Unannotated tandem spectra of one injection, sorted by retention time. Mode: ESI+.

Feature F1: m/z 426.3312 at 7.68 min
ProductMz, Height
115.110, 4697
117.091, 3826
173.154, 10000
175.134, 2917
185.133, 2008
214.156, 8257
231.194, 4810
233.176, 3145
243.176, 3523
424.335, 2690

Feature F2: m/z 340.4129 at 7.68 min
ProductMz, Height
105.030, 2554
131.976, 2448
163.077, 2978
195.169, 2235
202.995, 2659
245.226, 2128
255.011, 2235
338.108, 10000
338.346, 1809

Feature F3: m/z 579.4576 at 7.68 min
ProductMz, Height
133.087, 10000
168.111, 2684
199.088, 2684
221.147, 2684
316.021, 2806
443.931, 2806
570.915, 8414
571.418, 8049
571.920, 4635
574.385, 2806

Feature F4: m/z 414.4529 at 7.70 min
ProductMz, Height
107.068, 789
115.110, 704
117.090, 3455
173.152, 1258
175.134, 4008
233.178, 1877
291.213, 853
378.407, 1279
396.419, 10000
397.421, 3305

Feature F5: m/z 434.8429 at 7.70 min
ProductMz, Height
115.113, 5280
173.152, 4830
174.157, 4942
214.156, 4830
243.174, 9435
272.193, 8091
389.251, 3708
424.327, 7076
426.308, 10000
426.809, 7641

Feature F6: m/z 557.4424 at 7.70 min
ProductMz, Height
133.085, 4569
177.110, 3017
371.103, 2757
548.902, 10000
549.403, 8618
549.901, 2757
551.381, 3620
554.344, 2500
554.407, 2500
554.460, 2672

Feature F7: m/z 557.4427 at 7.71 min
ProductMz, Height
302.059, 3240
333.184, 3055
371.137, 2963
377.202, 3426
385.811, 4074
548.903, 10000
549.405, 3705
549.901, 6945
551.378, 5369
555.878, 3705

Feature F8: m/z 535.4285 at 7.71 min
ProductMz, Height
102.069, 3424
128.070, 3424
177.107, 4522
309.188, 3698
383.744, 3562
386.299, 3698
526.889, 7125
527.393, 10000
527.887, 5891
529.876, 3698

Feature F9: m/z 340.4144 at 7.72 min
ProductMz, Height
105.033, 3030
163.078, 5606
208.915, 3333
323.233, 2879
326.232, 3636
338.107, 10000

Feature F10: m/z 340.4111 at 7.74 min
ProductMz, Height
130.091, 2977
163.077, 7739
178.987, 2500
183.206, 2262
211.879, 2381
213.198, 2620
338.107, 10000

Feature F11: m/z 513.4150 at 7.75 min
ProductMz, Height
133.084, 1435
384.234, 1210
496.362, 1703
502.877, 1547
503.377, 1367
504.875, 10000
505.373, 5403
505.878, 2757
507.352, 4056
507.851, 1098

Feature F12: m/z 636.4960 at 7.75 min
ProductMz, Height
102.063, 3014
117.090, 6163
133.090, 5342
380.883, 4109
384.242, 3424
443.327, 3149
541.615, 3149
613.336, 3149
628.457, 10000
630.933, 4383

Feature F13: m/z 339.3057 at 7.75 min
ProductMz, Height
113.869, 867
152.096, 785
163.073, 867
337.105, 10000

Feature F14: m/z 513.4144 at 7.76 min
ProductMz, Height
117.090, 3027
157.120, 2932
206.141, 2547
502.879, 2212
503.379, 3653
504.873, 9226
505.376, 10000
507.356, 6296
511.387, 4084
511.894, 2644

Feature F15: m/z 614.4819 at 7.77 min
ProductMz, Height
133.087, 10000
337.101, 3021
595.469, 3646
605.932, 6566
606.435, 8127
606.934, 5106
607.446, 3230
607.957, 3230
608.412, 3127
612.494, 9169

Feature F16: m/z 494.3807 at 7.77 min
ProductMz, Height
188.104, 1570
482.863, 10000
483.364, 5869
483.863, 2314
484.358, 1240
485.340, 4187
485.844, 2286
486.340, 2039
491.372, 2644
491.875, 4380

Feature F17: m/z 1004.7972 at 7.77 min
ProductMz, Height
115.073, 8708
157.120, 7744
215.169, 9357
273.207, 10000
485.243, 6774
616.877, 8708
720.437, 6774
871.641, 6774
967.664, 9036
987.706, 8066

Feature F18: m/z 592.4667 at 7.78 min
ProductMz, Height
102.066, 1617
133.085, 7249
177.111, 3233
243.153, 2516
309.195, 1737
583.922, 10000
584.418, 8145
584.933, 2216
586.407, 4671
586.907, 2096

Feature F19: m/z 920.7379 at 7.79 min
ProductMz, Height
247.934, 3274
313.311, 4425
320.932, 3450
321.933, 7608
433.943, 3450
451.961, 3539
453.953, 3715
565.967, 9114
677.977, 10000
789.997, 8047

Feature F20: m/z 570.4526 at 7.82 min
ProductMz, Height
133.088, 1932
436.777, 1288
523.766, 1288
561.906, 10000
562.408, 7527
562.907, 1337
563.413, 1386
564.884, 1832
566.746, 1337
568.446, 3070

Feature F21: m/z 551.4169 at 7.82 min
ProductMz, Height
133.086, 2732
539.895, 6313
540.393, 2527
540.898, 1656
542.368, 1677
542.874, 1366
548.407, 10000
548.910, 8428
549.410, 3374
549.910, 1077

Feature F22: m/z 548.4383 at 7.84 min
ProductMz, Height
133.085, 2672
177.111, 1748
256.913, 925
420.827, 994
464.192, 925
539.896, 10000
540.393, 5034
540.901, 6131
542.371, 2878
542.869, 2089

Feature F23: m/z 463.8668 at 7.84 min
ProductMz, Height
115.110, 2517
173.154, 3113
231.194, 2242
233.175, 1625
243.177, 1853
272.196, 1761
452.849, 2517
453.354, 1556
455.327, 10000
455.830, 2793

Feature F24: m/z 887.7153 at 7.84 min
ProductMz, Height
115.111, 3147
117.090, 1497
173.153, 10000
174.155, 1173
175.133, 1436
231.195, 5386
232.197, 1111
233.174, 1034
289.237, 1652
347.280, 1436

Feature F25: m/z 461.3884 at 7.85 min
ProductMz, Height
173.153, 3828
214.156, 2729
243.177, 2700
272.198, 2255
452.850, 8755
453.353, 5933
453.854, 2612
455.328, 10000
455.831, 3679
456.331, 2612

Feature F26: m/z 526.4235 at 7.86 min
ProductMz, Height
133.085, 1901
177.110, 1297
509.877, 1210
517.882, 10000
518.382, 8269
518.883, 2507
520.358, 3802
520.859, 1268
521.365, 2420
524.416, 1354

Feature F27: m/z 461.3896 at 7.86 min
ProductMz, Height
115.111, 2678
173.154, 5278
214.156, 2029
231.195, 2208
243.177, 1802
452.851, 4773
453.350, 3977
455.330, 10000
455.827, 3425
456.330, 1688

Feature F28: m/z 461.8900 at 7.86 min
ProductMz, Height
115.112, 3086
173.153, 4822
185.132, 2598
214.156, 3911
231.196, 3018
243.175, 3035
452.851, 8433
453.352, 5010
455.329, 10000
455.827, 6440

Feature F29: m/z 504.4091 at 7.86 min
ProductMz, Height
133.088, 1842
173.154, 1100
370.738, 1023
487.354, 895
495.868, 10000
496.372, 3938
496.871, 2686
498.348, 2993
498.847, 2148
499.351, 1637

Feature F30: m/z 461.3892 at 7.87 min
ProductMz, Height
115.112, 3174
173.153, 8066
214.155, 2642
231.196, 2969
243.176, 3035
272.196, 2412
452.851, 9526
453.350, 4651
455.328, 10000
455.828, 4456

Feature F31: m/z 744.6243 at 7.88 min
ProductMz, Height
133.084, 2297
173.152, 2552
177.113, 1574
231.193, 3021
265.160, 1616
269.714, 2127
289.239, 2170
503.302, 2170
727.554, 10000
728.563, 6170

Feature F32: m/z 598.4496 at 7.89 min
ProductMz, Height
95.084, 1050
101.059, 1005
133.087, 1918
311.295, 10000
312.297, 2649
313.292, 1599
319.217, 1096
437.232, 1050
491.346, 1142
590.402, 1461

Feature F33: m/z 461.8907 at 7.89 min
ProductMz, Height
115.112, 3286
173.153, 9995
214.154, 3923
243.176, 3503
272.197, 3706
452.850, 9575
453.352, 4255
455.329, 10000
455.829, 4363
456.332, 2312

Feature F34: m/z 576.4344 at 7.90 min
ProductMz, Height
144.072, 747
311.294, 10000
312.296, 2700
437.245, 776
567.890, 3247
568.383, 1609
568.886, 977
569.394, 1092
570.372, 1092
573.431, 1006

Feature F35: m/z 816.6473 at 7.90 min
ProductMz, Height
118.095, 9093
159.137, 6969
164.106, 6969
171.138, 6366
174.155, 6670
175.132, 6366
232.198, 6366
244.165, 10000
252.205, 6366
380.269, 8789

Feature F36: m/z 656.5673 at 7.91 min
ProductMz, Height
133.087, 2448
175.095, 1536
177.111, 1618
221.134, 1576
265.164, 1825
313.305, 2572
357.333, 2033
415.252, 1452
639.503, 10000
640.497, 5350

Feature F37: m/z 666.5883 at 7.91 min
ProductMz, Height
145.122, 10000
146.125, 1055
217.182, 1904
218.183, 1973
289.239, 5239
337.097, 1327
371.236, 919
433.347, 2142
649.532, 1769
663.490, 2754

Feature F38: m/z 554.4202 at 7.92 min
ProductMz, Height
133.086, 1204
311.293, 10000
312.297, 2113
313.304, 884
545.878, 3513
546.374, 2211
546.878, 958
548.349, 1621
548.856, 884
548.887, 884

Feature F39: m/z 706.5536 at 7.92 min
ProductMz, Height
112.121, 5748
356.218, 6251
365.138, 8752
366.135, 10000
398.241, 6251
435.231, 6753
685.526, 6499
686.535, 8752
702.573, 7499
703.567, 8752

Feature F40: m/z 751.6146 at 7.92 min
ProductMz, Height
115.112, 8021
117.092, 6665
146.098, 3229
173.154, 8021
366.155, 2707
407.130, 2707
601.428, 2812
745.537, 4165
749.312, 3125
749.537, 10000

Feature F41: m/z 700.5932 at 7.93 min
ProductMz, Height
115.075, 2746
177.113, 4118
221.137, 2256
265.164, 2550
357.332, 3237
360.758, 2550
516.877, 2353
595.472, 2353
683.529, 10000
684.538, 9317

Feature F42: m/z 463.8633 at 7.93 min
ProductMz, Height
115.112, 2450
173.155, 4106
214.157, 1766
272.197, 3069
383.314, 2185
452.849, 2141
453.351, 2494
455.327, 10000
455.830, 3752
461.864, 1766

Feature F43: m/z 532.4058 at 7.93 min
ProductMz, Height
97.062, 875
133.087, 1212
311.293, 10000
312.296, 5186
405.784, 909
523.865, 3772
524.369, 2290
524.867, 1145
526.339, 2087
526.847, 2357

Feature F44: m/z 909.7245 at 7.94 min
ProductMz, Height
173.154, 1297
174.158, 790
175.136, 671
231.194, 1327
292.217, 686
904.689, 656
905.698, 8797
906.697, 10000
907.628, 2564
907.703, 3503

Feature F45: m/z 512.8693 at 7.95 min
ProductMz, Height
311.293, 10000
312.298, 1714
347.169, 920
501.851, 2761
502.351, 4380
504.333, 3682
504.824, 2285
505.329, 920
510.361, 2729
510.864, 1428

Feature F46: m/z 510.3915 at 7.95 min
ProductMz, Height
117.095, 1438
174.097, 993
311.296, 10000
312.298, 1576
467.804, 1233
501.849, 3835
502.352, 2054
504.327, 1815
504.832, 1610
505.332, 1472

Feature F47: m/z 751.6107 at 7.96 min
ProductMz, Height
117.090, 10000
145.124, 4914
153.101, 4738
173.154, 7193
175.131, 5265
231.199, 5265
309.226, 4738
548.224, 4210
569.196, 4210
743.057, 5265

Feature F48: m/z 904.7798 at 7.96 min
ProductMz, Height
101.101, 1079
115.113, 5353
117.092, 2573
159.139, 1701
173.153, 10000
174.157, 1452
183.217, 1079
231.195, 3113
819.584, 1079
902.675, 8175

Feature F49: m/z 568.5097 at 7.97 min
ProductMz, Height
133.086, 1076
177.111, 1031
221.138, 646
311.295, 684
313.309, 918
327.202, 2120
357.337, 703
551.451, 10000
552.451, 3569
553.459, 747

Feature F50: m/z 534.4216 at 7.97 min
ProductMz, Height
233.181, 1168
311.293, 10000
312.295, 1620
525.881, 4087
526.379, 2561
526.880, 772
528.355, 1732
528.857, 1130
531.892, 678
532.896, 697

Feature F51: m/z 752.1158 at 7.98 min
ProductMz, Height
115.077, 4263
115.111, 6028
117.090, 8526
173.152, 10000
175.130, 6173
233.178, 5734
365.131, 4412
619.461, 5734
743.055, 5734
749.532, 4412

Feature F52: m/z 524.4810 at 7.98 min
ProductMz, Height
133.085, 1593
177.111, 1298
283.174, 1849
311.291, 1287
313.311, 919
337.108, 450
357.335, 490
507.424, 10000
508.429, 3943
509.427, 480

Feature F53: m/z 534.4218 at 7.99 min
ProductMz, Height
133.085, 1081
157.121, 2310
311.295, 10000
312.298, 2285
525.878, 5674
526.383, 2162
526.880, 1499
528.360, 1744
531.413, 1155
531.897, 1229

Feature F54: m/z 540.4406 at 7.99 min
ProductMz, Height
157.124, 2163
311.296, 3306
531.896, 10000
532.398, 5957
532.898, 2205
534.373, 2776
535.376, 2490
537.371, 5186
538.376, 3633
538.860, 1837

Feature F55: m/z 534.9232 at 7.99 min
ProductMz, Height
133.085, 1440
157.123, 2881
232.130, 1893
311.295, 10000
312.298, 3374
319.761, 1111
525.883, 7158
526.385, 2428
531.412, 2263
531.897, 1357

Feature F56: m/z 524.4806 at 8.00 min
ProductMz, Height
133.085, 1158
177.111, 1338
283.175, 1830
313.310, 861
357.336, 447
507.426, 10000
508.429, 3857
509.434, 637

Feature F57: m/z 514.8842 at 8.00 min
ProductMz, Height
133.085, 1130
221.136, 1370
311.294, 10000
312.299, 4006
503.871, 4348
504.364, 2260
506.338, 4179
506.848, 5135
512.380, 3972
512.882, 3219

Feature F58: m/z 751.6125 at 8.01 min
ProductMz, Height
115.112, 5000
117.091, 10000
173.153, 7981
233.169, 4134
405.319, 3364
529.271, 3558
743.062, 3461
743.546, 3558
748.505, 3461
749.532, 3751

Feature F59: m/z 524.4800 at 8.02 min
ProductMz, Height
133.086, 1620
177.110, 1454
221.138, 828
283.176, 1631
313.307, 1431
358.336, 591
443.307, 520
507.425, 10000
508.429, 3286
509.433, 1182

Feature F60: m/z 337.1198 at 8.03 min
ProductMz, Height
109.100, 8693
132.962, 10000
167.076, 8693
291.215, 8693
319.270, 9132

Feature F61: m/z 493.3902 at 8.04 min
ProductMz, Height
115.112, 2603
173.154, 4755
214.154, 2940
231.195, 2644
272.200, 2662
481.868, 6371
482.371, 3571
482.874, 2644
484.347, 10000
484.848, 5462

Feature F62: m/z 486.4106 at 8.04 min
ProductMz, Height
115.112, 2319
117.090, 1823
173.153, 10000
174.156, 1989
175.134, 1768
185.133, 3866
231.194, 5580
291.222, 1823
311.300, 1878
405.356, 4915

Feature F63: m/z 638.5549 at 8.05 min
ProductMz, Height
133.084, 3577
177.112, 1932
221.136, 2223
339.320, 1788
371.230, 2802
383.344, 2029
559.414, 1788
621.495, 10000
622.498, 7292
623.491, 2657

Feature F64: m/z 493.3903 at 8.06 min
ProductMz, Height
115.111, 3287
173.152, 7407
214.154, 3113
243.175, 2954
481.870, 5749
482.373, 5609
482.873, 3378
484.349, 10000
484.850, 6756
490.384, 2438

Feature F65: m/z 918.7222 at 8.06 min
ProductMz, Height
229.922, 1256
311.293, 10000
312.295, 2534
319.936, 829
321.927, 1009
565.973, 829
677.970, 1412
678.981, 875
789.995, 2444
902.653, 1300

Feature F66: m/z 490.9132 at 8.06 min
ProductMz, Height
115.111, 2551
173.153, 5903
231.194, 1783
243.177, 2209
269.719, 1810
481.871, 10000
482.372, 5962
482.873, 1990
484.350, 6465
484.850, 3318

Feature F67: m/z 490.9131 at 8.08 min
ProductMz, Height
115.112, 2871
173.153, 5088
214.155, 2108
231.195, 2083
243.176, 1664
481.871, 10000
482.373, 5562
482.874, 1650
484.349, 8560
484.850, 3755

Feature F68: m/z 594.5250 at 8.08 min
ProductMz, Height
133.084, 1814
177.113, 978
221.134, 859
327.201, 2698
339.320, 668
340.329, 692
383.354, 835
577.467, 10000
578.471, 4796
579.471, 1241

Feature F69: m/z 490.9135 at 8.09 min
ProductMz, Height
115.112, 2646
173.153, 5029
214.154, 2103
269.719, 1885
272.196, 1671
481.871, 10000
482.373, 5068
482.874, 2008
484.349, 8711
484.850, 3511

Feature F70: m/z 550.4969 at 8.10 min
ProductMz, Height
125.132, 1160
133.086, 3040
177.108, 972
221.145, 1160
283.173, 3386
295.300, 1348
471.364, 3071
472.370, 1505
533.441, 10000
534.444, 4106

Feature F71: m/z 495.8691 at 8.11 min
ProductMz, Height
115.111, 2577
173.153, 4175
214.155, 2798
243.176, 2260
484.348, 6797
484.851, 6188
485.352, 2599
492.862, 10000
493.364, 7581
493.866, 3214

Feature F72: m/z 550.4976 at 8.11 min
ProductMz, Height
133.085, 2155
173.123, 939
221.139, 1492
283.175, 2404
340.325, 939
450.386, 939
471.365, 2681
533.442, 10000
534.447, 3840
535.446, 1299

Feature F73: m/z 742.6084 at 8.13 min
ProductMz, Height
115.110, 1175
173.154, 2337
231.194, 1622
233.175, 971
269.716, 971
311.295, 10000
312.298, 2950
313.295, 792
725.541, 2376
726.546, 1265

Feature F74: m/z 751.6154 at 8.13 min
ProductMz, Height
115.112, 3117
117.090, 5841
173.153, 7727
174.156, 2597
743.054, 3635
743.560, 2792
747.522, 7727
748.526, 10000
749.523, 6620
750.013, 2792

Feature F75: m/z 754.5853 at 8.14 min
ProductMz, Height
115.113, 815
117.090, 1299
173.153, 2017
174.159, 773
231.194, 981
744.055, 1050
751.571, 10000
752.078, 9712
752.575, 4778
753.075, 1741

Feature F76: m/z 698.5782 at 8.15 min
ProductMz, Height
159.114, 616
308.699, 594
311.293, 10000
312.295, 2649
571.405, 685
617.332, 799
681.515, 2283
682.510, 822
683.518, 913
697.000, 1096

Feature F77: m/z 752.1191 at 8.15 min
ProductMz, Height
115.110, 10000
117.090, 6215
173.156, 7282
231.198, 7672
387.263, 3884
551.161, 3398
743.067, 5537
748.521, 3494
749.411, 3593
749.744, 3980

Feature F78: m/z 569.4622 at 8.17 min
ProductMz, Height
99.082, 1777
157.122, 3751
291.228, 2697
293.190, 1842
560.920, 10000
561.421, 8818
561.921, 3948
562.409, 2237
563.398, 5656
564.398, 2434

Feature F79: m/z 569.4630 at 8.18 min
ProductMz, Height
115.074, 2374
117.091, 2291
157.123, 5126
233.180, 2333
273.206, 1958
560.920, 10000
561.422, 8000
561.920, 6831
563.397, 3623
567.410, 2374

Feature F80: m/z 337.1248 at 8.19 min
ProductMz, Height
251.092, 10000
257.248, 9544
269.870, 8638
335.206, 7727

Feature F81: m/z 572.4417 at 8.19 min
ProductMz, Height
157.121, 6404
261.706, 3315
493.410, 2865
560.911, 3372
561.419, 5677
563.398, 2922
563.903, 3146
569.431, 7698
569.932, 10000
570.436, 5957

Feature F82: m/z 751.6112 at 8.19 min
ProductMz, Height
115.109, 4465
117.094, 6021
173.153, 10000
175.135, 6894
233.173, 3786
269.720, 3884
429.289, 3690
743.560, 6310
744.061, 4757
749.406, 6796

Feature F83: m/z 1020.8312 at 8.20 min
ProductMz, Height
115.109, 9231
117.090, 7694
141.088, 7694
173.115, 7694
173.155, 8078
231.193, 8078
267.150, 10000
349.262, 8078
661.362, 8847
1005.722, 7694

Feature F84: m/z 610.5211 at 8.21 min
ProductMz, Height
177.112, 1086
241.232, 735
249.209, 703
254.246, 1022
311.295, 10000
312.296, 2108
563.357, 831
593.458, 3259
594.463, 1853
595.475, 831

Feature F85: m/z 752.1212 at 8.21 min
ProductMz, Height
115.112, 10000
117.091, 5483
173.154, 8951
175.131, 3468
231.198, 3226
233.177, 5403
289.238, 3871
743.557, 4194
749.412, 8791
750.414, 4517

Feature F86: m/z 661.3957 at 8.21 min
ProductMz, Height
166.091, 3410
287.151, 4432
541.408, 10000
542.410, 9432
557.394, 4319
582.495, 8181
583.498, 5000
650.978, 3752
651.469, 5797
659.481, 5000

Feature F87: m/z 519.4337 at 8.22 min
ProductMz, Height
115.111, 1003
117.089, 961
173.153, 2598
231.197, 2556
269.719, 1892
510.891, 10000
511.395, 5986
511.894, 2627
513.369, 3291
513.869, 1879

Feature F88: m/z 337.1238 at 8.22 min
ProductMz, Height
254.877, 10000
257.254, 9526

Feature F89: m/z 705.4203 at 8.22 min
ProductMz, Height
151.031, 4479
239.085, 3019
320.255, 2916
582.493, 3852
585.432, 10000
586.437, 5624
587.434, 3331
601.443, 4061
605.449, 3019
626.522, 3228

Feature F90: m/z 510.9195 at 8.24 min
ProductMz, Height
115.112, 5010
117.091, 2722
173.154, 10000
214.156, 2964
231.193, 6914
233.177, 3398
269.719, 4458
272.195, 3157
298.736, 3928
327.761, 2096

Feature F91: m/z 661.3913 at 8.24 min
ProductMz, Height
177.114, 3612
195.066, 3334
342.738, 3334
355.802, 3334
421.819, 4029
453.346, 3195
541.406, 10000
542.414, 3473
582.482, 3612
659.397, 3890

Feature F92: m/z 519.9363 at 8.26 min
ProductMz, Height
115.112, 1368
173.154, 2913
231.196, 1151
269.720, 1090
298.741, 950
510.892, 10000
511.394, 6514
511.896, 1936
513.370, 3586
513.873, 2267

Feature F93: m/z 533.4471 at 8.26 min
ProductMz, Height
231.198, 7000
484.367, 9333
486.843, 9500
487.342, 6833
489.325, 5333
510.901, 4333
522.355, 5500
524.901, 10000
530.376, 8000
530.858, 6500

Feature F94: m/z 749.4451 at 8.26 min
ProductMz, Height
115.112, 7096
173.154, 10000
214.157, 6753
231.195, 6413
233.173, 6069
269.718, 5472
289.237, 4617
298.741, 5984
629.458, 7440
630.460, 3249

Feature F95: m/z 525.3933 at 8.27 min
ProductMz, Height
173.154, 1569
214.157, 1076
243.176, 2180
513.371, 1693
513.872, 4115
514.372, 1681
521.884, 3345
522.385, 10000
522.886, 5409
523.388, 1181

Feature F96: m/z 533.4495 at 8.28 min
ProductMz, Height
173.154, 3007
521.349, 2353
521.853, 3858
522.364, 4641
524.907, 10000
525.406, 4705
530.370, 4380
530.877, 2679
531.334, 3071
531.373, 4836

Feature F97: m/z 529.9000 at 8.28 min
ProductMz, Height
173.154, 6034
211.240, 2646
231.193, 3553
484.361, 2976
521.354, 10000
521.864, 6447
522.357, 2646
522.862, 3804
524.908, 2479
526.367, 3804

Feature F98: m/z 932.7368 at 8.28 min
ProductMz, Height
115.073, 5642
115.107, 5131
173.154, 6412
187.806, 6412
201.866, 5900
524.903, 5385
793.434, 8724
793.489, 5385
794.444, 6154
891.647, 10000

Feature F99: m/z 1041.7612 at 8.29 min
ProductMz, Height
112.087, 6125
148.034, 6773
297.247, 6125
349.254, 6449
656.824, 7741
749.406, 6125
777.475, 7741
943.891, 6125
1025.740, 10000
1035.240, 6449

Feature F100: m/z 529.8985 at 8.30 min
ProductMz, Height
115.110, 2311
173.153, 4221
231.196, 2362
251.162, 2161
289.237, 2562
367.244, 2311
521.357, 10000
521.856, 7233
522.862, 2763
524.907, 3116

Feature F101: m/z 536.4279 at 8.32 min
ProductMz, Height
510.891, 2930
511.399, 2802
513.880, 2484
532.858, 3886
533.354, 10000
533.424, 6242
533.854, 2930
533.922, 9870
534.353, 2421
534.420, 5349

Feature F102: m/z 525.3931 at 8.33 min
ProductMz, Height
173.154, 2481
214.155, 1335
243.176, 1077
513.371, 1697
513.873, 4485
514.373, 2140
521.884, 3759
522.385, 10000
522.887, 4015
523.387, 1569

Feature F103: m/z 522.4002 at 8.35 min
ProductMz, Height
115.111, 2763
173.154, 8948
231.195, 2668
510.892, 9534
511.394, 10000
511.895, 4114
513.370, 8132
513.871, 6717
519.404, 6385
519.907, 6638

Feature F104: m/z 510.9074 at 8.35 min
ProductMz, Height
115.112, 4358
117.090, 3848
173.153, 10000
175.131, 1826
231.195, 5132
233.174, 3274
269.721, 4622
270.220, 2615
289.234, 3503
298.741, 4358

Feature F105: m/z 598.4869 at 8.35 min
ProductMz, Height
157.117, 3798
235.163, 2171
263.090, 2171
365.136, 2249
589.938, 6980
590.438, 10000
590.934, 2946
592.417, 5891
595.782, 2325
596.504, 3412

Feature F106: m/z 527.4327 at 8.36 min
ProductMz, Height
518.888, 865
521.365, 517
524.361, 10000
524.864, 7222
525.363, 3689
525.873, 1212

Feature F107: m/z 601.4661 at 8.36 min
ProductMz, Height
115.075, 2228
175.951, 1399
215.161, 3212
261.712, 1658
589.942, 2591
590.435, 3731
592.922, 2020
598.452, 6943
598.955, 10000
599.458, 5909

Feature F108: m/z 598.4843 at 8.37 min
ProductMz, Height
115.078, 2593
157.123, 2825
215.164, 1667
233.180, 3011
328.748, 2407
589.937, 10000
590.440, 5651
590.942, 2639
592.418, 3474
592.920, 1945

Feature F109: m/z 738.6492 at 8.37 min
ProductMz, Height
145.122, 10000
217.179, 3298
218.182, 1368
289.237, 6211
290.244, 912
433.346, 1088
434.354, 983
649.527, 1299
721.595, 1649
722.584, 947

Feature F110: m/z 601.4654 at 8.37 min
ProductMz, Height
117.092, 1490
157.123, 2587
589.933, 3085
590.440, 2695
590.946, 2092
591.445, 1808
592.411, 3688
598.451, 8404
598.952, 10000
599.456, 3120

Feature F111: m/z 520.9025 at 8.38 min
ProductMz, Height
115.111, 2754
173.153, 3284
231.194, 3118
269.717, 2844
510.894, 7700
511.393, 10000
511.895, 4265
513.370, 8184
513.873, 4250
518.397, 2028

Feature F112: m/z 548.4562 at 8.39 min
ProductMz, Height
117.088, 1940
173.150, 2637
174.154, 1990
233.173, 2637
272.191, 1940
298.740, 1940
539.914, 7660
540.416, 10000
540.920, 2487
542.389, 4029

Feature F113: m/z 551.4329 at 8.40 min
ProductMz, Height
115.109, 2347
117.090, 1555
173.154, 3171
175.134, 1616
539.914, 4177
540.415, 4207
542.395, 2317
548.424, 4023
548.929, 10000
549.426, 2529

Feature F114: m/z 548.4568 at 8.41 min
ProductMz, Height
115.110, 1834
173.153, 3669
175.132, 1311
269.718, 1910
298.742, 1517
539.912, 10000
540.415, 7188
540.912, 4176
542.389, 3875
542.896, 2433

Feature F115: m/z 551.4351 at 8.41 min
ProductMz, Height
115.109, 4672
173.153, 7290
539.915, 6590
540.415, 9109
542.391, 5885
542.890, 4765
548.426, 5560
548.927, 10000
549.429, 6404
549.931, 4440

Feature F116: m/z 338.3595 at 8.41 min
ProductMz, Height
149.131, 3219
153.123, 2643
153.162, 2643
171.148, 2528
226.222, 2528
227.219, 2528
240.233, 2758
303.306, 2643
321.308, 10000
322.319, 3219

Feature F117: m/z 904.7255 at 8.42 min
ProductMz, Height
205.144, 4260
233.186, 3441
245.883, 3933
253.318, 4096
289.162, 3441
341.346, 4424
602.513, 4096
762.409, 3769
888.657, 10000
902.072, 4096

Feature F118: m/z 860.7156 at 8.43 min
ProductMz, Height
129.987, 5000
133.087, 7999
270.223, 5000
283.276, 4597
337.101, 5400
390.727, 5400
453.338, 4597
570.568, 5000
843.650, 10000
844.646, 5000

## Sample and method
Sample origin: Homo sapiens
Mass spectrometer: maXis
Study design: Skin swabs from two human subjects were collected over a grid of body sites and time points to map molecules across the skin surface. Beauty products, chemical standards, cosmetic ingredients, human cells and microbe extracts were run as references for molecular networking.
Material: skin swab
Project: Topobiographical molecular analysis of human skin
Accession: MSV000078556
